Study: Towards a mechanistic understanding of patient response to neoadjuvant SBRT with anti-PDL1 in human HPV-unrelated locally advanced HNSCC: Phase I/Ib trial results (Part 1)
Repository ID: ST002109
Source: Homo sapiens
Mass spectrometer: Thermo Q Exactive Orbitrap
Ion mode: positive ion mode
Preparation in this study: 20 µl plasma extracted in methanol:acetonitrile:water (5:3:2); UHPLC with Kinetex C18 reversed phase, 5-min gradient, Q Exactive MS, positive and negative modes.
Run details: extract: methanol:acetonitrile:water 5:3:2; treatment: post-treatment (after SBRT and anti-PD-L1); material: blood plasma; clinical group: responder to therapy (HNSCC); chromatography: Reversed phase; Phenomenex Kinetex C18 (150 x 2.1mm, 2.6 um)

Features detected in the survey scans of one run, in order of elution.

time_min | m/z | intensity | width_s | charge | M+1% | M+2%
0.46 | 730.243 | 2.4e4 | 6 | - | - | -
0.46 | 134.045 | 2.3e4 | 4 | - | - | -
0.48 | 69.071 | 2.3e4 | 6 | - | - | -
0.48 | 113.108 | 2.0e4 | 4 | - | - | -
0.48 | 130.159 | 1.7e4 | 5 | - | - | -
0.49 | 197.117 | 2.2e4 | 10 | - | - | -
0.49 | 81.034 | 2.1e4 | 8 | - | - | -
0.49 | 125.003 | 2.4e4 | 5 | - | - | -
0.49 | 192.050 | 2.3e4 | 2 | - | - | -
0.49 | 224.128 | 2.1e4 | 2 | - | - | -
0.49 | 138.995 | 1.8e4 | 3 | - | - | -
0.50 | 241.179 | 2.3e4 | 4 | - | - | -
0.50 | 151.086 | 2.0e4 | 2 | - | - | -
0.50 | 130.077 | 1.9e4 | 3 | - | - | -
0.50 | 163.075 | 1.9e4 | 2 | - | - | -
0.50 | 213.983 | 1.8e4 | 3 | - | - | -
0.50 | 269.107 | 1.7e4 | 2 | - | - | -
0.51 | 145.040 | 1.8e4 | 2 | - | - | -
0.54 | 81.017 | 1.2e5 | 1 | - | - | -
0.54 | 184.003 | 8.2e4 | 2 | - | - | -
0.55 | 188.023 | 3.2e5 | 2 | - | - | -
0.55 | 276.954 | 2.8e5 | 3 | - | - | -
0.55 | 193.002 | 2.7e5 | 2 | - | - | -
0.55 | 170.012 | 2.5e5 | 3 | - | - | -
0.55 | 144.992 | 2.3e5 | 2 | - | - | -
0.55 | 147.999 | 2.2e5 | 2 | - | - | -
0.55 | 346.908 | 2.1e5 | 2 | - | - | -
0.55 | 245.915 | 1.9e5 | 2 | - | - | -
0.55 | 103.521 | 1.8e5 | 2 | - | - | -
0.55 | 340.997 | 1.6e5 | 2 | - | - | -
0.55 | 288.051 | 1.5e5 | 2 | - | - | -
0.55 | 278.987 | 1.4e5 | 2 | - | - | -
0.55 | 177.024 | 1.4e5 | 2 | - | - | -
0.55 | 388.901 | 1.3e5 | 2 | - | - | -
0.55 | 251.042 | 1.3e5 | 2 | - | - | -
0.55 | 429.928 | 1.2e5 | 2 | - | - | -
0.55 | 146.996 | 1.2e5 | 2 | - | - | -
0.55 | 499.882 | 1.1e5 | 2 | - | - | -
0.55 | 201.018 | 8.5e4 | 2 | - | - | -
0.55 | 211.039 | 3.8e5 | 2 | - | - | -
0.55 | 174.991 | 3.5e5 | 3 | - | - | -
0.55 | 82.020 | 3.5e5 | 3 | - | - | -
0.55 | 157.005 | 3.3e5 | 2 | - | - | -
0.55 | 302.003 | 3.2e5 | 2 | - | - | -
0.55 | 159.017 | 3.1e5 | 2 | - | - | -
0.55 | 143.004 | 2.6e5 | 2 | - | - | -
0.55 | 101.528 | 2.2e5 | 4 | - | - | -
0.55 | 177.051 | 2.1e5 | 2 | - | - | -
0.55 | 204.989 | 2.1e5 | 2 | - | - | -
0.55 | 286.942 | 2.0e5 | 2 | - | - | -
0.55 | 157.028 | 1.8e5 | 3 | - | - | -
0.55 | 155.505 | 1.7e5 | 2 | - | - | -
0.55 | 372.924 | 1.7e5 | 2 | - | - | -
0.55 | 218.984 | 1.7e5 | 2 | - | - | -
0.55 | 161.014 | 1.7e5 | 2 | - | - | -
0.55 | 184.030 | 1.6e5 | 2 | - | - | -
0.55 | 104.532 | 1.6e5 | 3 | - | - | -
0.55 | 134.012 | 1.5e5 | 3 | - | - | -
0.55 | 413.950 | 1.4e5 | 2 | - | - | -
0.55 | 158.981 | 1.4e5 | 2 | - | - | -
0.55 | 269.968 | 1.3e5 | 2 | - | - | -
0.55 | 181.028 | 1.3e5 | 2 | - | - | -
0.55 | 317.980 | 1.1e5 | 2 | - | - | -
0.55 | 197.537 | 1.1e5 | 2 | - | - | -
0.55 | 193.028 | 1.1e5 | 2 | - | - | -
0.56 | 165.067 | 3.7e5 | 2 | - | - | -
0.56 | 84.012 | 3.4e5 | 3 | - | - | -
0.56 | 223.989 | 3.4e5 | 2 | - | - | -
0.56 | 147.516 | 3.4e5 | 2 | - | - | -
0.56 | 106.024 | 3.3e5 | 2 | - | - | -
0.56 | 86.993 | 3.2e5 | 2 | - | - | -
0.56 | 283.993 | 3.1e5 | 2 | - | - | -
0.56 | 84.038 | 3.1e5 | 2 | - | - | -
0.56 | 168.010 | 3.0e5 | 3 | - | - | -
0.56 | 156.014 | 2.8e5 | 2 | - | - | -
0.56 | 180.044 | 2.8e5 | 2 | - | - | -
0.56 | 195.061 | 2.8e5 | 2 | - | - | -
0.56 | 140.010 | 2.7e5 | 2 | - | - | -
0.56 | 170.041 | 2.6e5 | 2 | - | - | -
0.56 | 213.018 | 2.6e5 | 2 | - | - | -
0.56 | 71.530 | 2.6e5 | 2 | - | - | -
0.56 | 458.855 | 2.5e5 | 2 | - | - | -
0.56 | 149.016 | 2.4e5 | 2 | - | - | -
0.56 | 177.007 | 2.3e5 | 3 | - | - | -
0.56 | 177.518 | 2.2e5 | 2 | - | - | -
0.56 | 163.002 | 2.2e5 | 3 | - | - | -
0.56 | 136.008 | 2.2e5 | 2 | - | - | -
0.56 | 270.964 | 2.2e5 | 2 | - | - | -
0.56 | 155.013 | 2.1e5 | 2 | - | - | -
0.56 | 101.053 | 2.0e5 | 3 | - | - | -
0.56 | 159.024 | 2.0e5 | 2 | - | - | -
0.56 | 107.031 | 2.0e5 | 2 | - | - | -
0.56 | 286.025 | 2.0e5 | 2 | - | - | -
0.56 | 99.045 | 1.9e5 | 2 | - | - | -
0.56 | 263.926 | 1.9e5 | 2 | - | - | -
0.56 | 172.045 | 1.9e5 | 2 | - | - | -
0.56 | 353.947 | 1.9e5 | 2 | - | - | -
0.56 | 247.948 | 1.8e5 | 2 | - | - | -
0.56 | 84.011 | 1.8e5 | 3 | - | - | -
0.56 | 169.529 | 1.7e5 | 1 | - | - | -
0.56 | 325.019 | 1.7e5 | 2 | - | - | -
0.56 | 103.548 | 1.7e5 | 1 | - | - | -
0.56 | 88.521 | 1.6e5 | 3 | - | - | -
0.56 | 95.524 | 1.6e5 | 2 | - | - | -
0.56 | 143.011 | 1.6e5 | 3 | - | - | -
0.56 | 65.012 | 1.6e5 | 2 | - | - | -
0.56 | 260.977 | 1.6e5 | 2 | - | - | -
0.56 | 218.948 | 1.6e5 | 2 | - | - | -
0.56 | 198.011 | 1.5e5 | 2 | - | - | -
0.56 | 118.548 | 1.5e5 | 1 | - | - | -
0.56 | 174.025 | 1.5e5 | 2 | - | - | -
0.56 | 92.041 | 1.5e5 | 3 | - | - | -
0.56 | 96.535 | 1.5e5 | 3 | - | - | -
0.56 | 92.025 | 1.5e5 | 2 | - | - | -
0.56 | 197.041 | 1.4e5 | 2 | - | - | -
0.56 | 146.499 | 1.4e5 | 2 | - | - | -
0.56 | 165.051 | 1.3e5 | 2 | - | - | -
0.56 | 107.040 | 1.3e5 | 2 | - | - | -
0.56 | 225.503 | 1.3e5 | 1 | - | - | -
0.56 | 126.983 | 1.2e5 | 3 | - | - | -
0.56 | 166.010 | 1.2e5 | 2 | - | - | -
0.56 | 101.459 | 1.2e5 | 2 | - | - | -
0.56 | 583.207 | 1.2e5 | 2 | - | - | -
0.56 | 325.061 | 1.1e5 | 2 | - | - | -
0.56 | 142.034 | 1.1e5 | 3 | - | - | -
0.56 | 113.529 | 1.1e5 | 4 | - | - | -
0.56 | 137.508 | 1.1e5 | 2 | - | - | -
0.56 | 98.524 | 1.1e5 | 2 | - | - | -
0.56 | 249.945 | 1.1e5 | 1 | - | - | -
0.56 | 174.995 | 9.7e4 | 2 | - | - | -
0.56 | 66.020 | 9.0e4 | 2 | - | - | -
0.57 | 212.978 | 2.9e5 | 2 | - | - | -
0.57 | 238.000 | 2.3e5 | 3 | - | - | -
0.57 | 258.944 | 2.3e5 | 2 | - | - | -
0.57 | 68.983 | 2.2e5 | 2 | - | - | -
0.57 | 138.511 | 2.1e5 | 2 | - | - | -
0.57 | 124.544 | 2.0e5 | 3 | - | - | -
0.57 | 326.931 | 2.0e5 | 2 | - | - | -
0.57 | 106.029 | 1.8e5 | 4 | - | - | -
0.57 | 328.898 | 1.7e5 | 2 | - | - | -
0.57 | 233.491 | 1.7e5 | 2 | - | - | -
0.57 | 145.497 | 1.6e5 | 2 | - | - | -
0.57 | 310.953 | 1.6e5 | 1 | - | - | -
0.57 | 158.012 | 1.4e5 | 2 | - | - | -
0.57 | 133.968 | 1.4e5 | 2 | - | - | -
0.57 | 89.546 | 1.3e5 | 2 | - | - | -
0.57 | 140.002 | 1.2e5 | 2 | - | - | -
0.57 | 277.957 | 1.2e5 | 2 | - | - | -
0.57 | 175.003 | 1.0e5 | 2 | - | - | -
0.57 | 74.976 | 9.4e4 | 3 | - | - | -
0.57 | 111.537 | 3.6e5 | 3 | - | - | -
0.57 | 72.029 | 3.1e5 | 3 | - | - | -
0.57 | 97.534 | 2.8e5 | 3 | - | - | -
0.57 | 80.017 | 2.2e5 | 3 | - | - | -
0.57 | 201.470 | 1.7e5 | 2 | - | - | -
0.57 | 80.989 | 1.6e5 | 3 | - | - | -
0.57 | 196.973 | 1.5e5 | 2 | - | - | -
0.57 | 79.516 | 1.3e5 | 2 | - | - | -
0.57 | 130.965 | 1.2e5 | 3 | - | - | -
0.57 | 236.921 | 1.1e5 | 2 | - | - | -
0.57 | 106.964 | 1.1e5 | 2 | - | - | -
0.57 | 88.953 | 1.1e5 | 2 | - | - | -
0.57 | 93.025 | 9.9e4 | 2 | - | - | -
0.57 | 97.029 | 9.5e4 | 5 | - | - | -
0.58 | 412.862 | 3.4e5 | 1 | - | - | -
0.58 | 67.511 | 3.1e5 | 2 | - | - | -
0.58 | 344.875 | 3.0e5 | 2 | - | - | -
0.58 | 115.087 | 2.9e5 | 3 | - | - | -
0.58 | 72.010 | 2.8e5 | 3 | - | - | -
0.58 | 284.938 | 2.8e5 | 2 | - | - | -
0.58 | 362.886 | 2.7e5 | 2 | - | - | -
0.58 | 532.860 | 2.6e5 | 1 | - | - | -
0.58 | 88.526 | 2.1e5 | 4 | - | - | -
0.58 | 259.937 | 2.1e5 | 2 | - | - | -
0.58 | 396.885 | 2.0e5 | 1 | - | - | -
0.58 | 474.833 | 1.9e5 | 2 | - | - | -
0.58 | 462.906 | 1.7e5 | 1 | - | - | -
0.58 | 526.843 | 1.4e5 | 1 | - | - | -
0.58 | 90.020 | 1.2e5 | 4 | - | - | -
0.58 | 264.960 | 3.5e5 | 2 | - | - | -
0.58 | 464.872 | 3.5e5 | 1 | - | - | -
0.58 | 616.825 | 3.4e5 | 1 | - | - | -
0.58 | 400.935 | 2.2e5 | 1 | - | - | -
0.58 | 300.915 | 2.2e5 | 2 | - | - | -
0.58 | 278.893 | 2.1e5 | 2 | - | - | -
0.58 | 79.517 | 1.4e5 | 3 | - | - | -
0.58 | 177.996 | 1.3e5 | 2 | - | - | -
0.58 | 318.937 | 1.2e5 | 1 | - | - | -
0.59 | 680.868 | 3.7e5 | 2 | - | - | -
0.59 | 894.790 | 3.7e5 | 1 | - | - | -
0.59 | 662.852 | 3.4e5 | 1 | - | - | -
0.59 | 730.839 | 3.3e5 | 1 | - | - | -
0.59 | 674.851 | 3.0e5 | 2 | - | - | -
0.59 | 261.961 | 2.8e5 | 2 | - | - | -
0.59 | 742.838 | 2.8e5 | 1 | - | - | -
0.59 | 113.036 | 2.4e5 | 4 | - | - | -
0.59 | 810.825 | 2.3e5 | 1 | - | - | -
0.59 | 292.914 | 2.3e5 | 2 | - | - | -
0.59 | 878.812 | 2.0e5 | 2 | - | - | -
0.59 | 468.923 | 1.9e5 | 1 | - | - | -
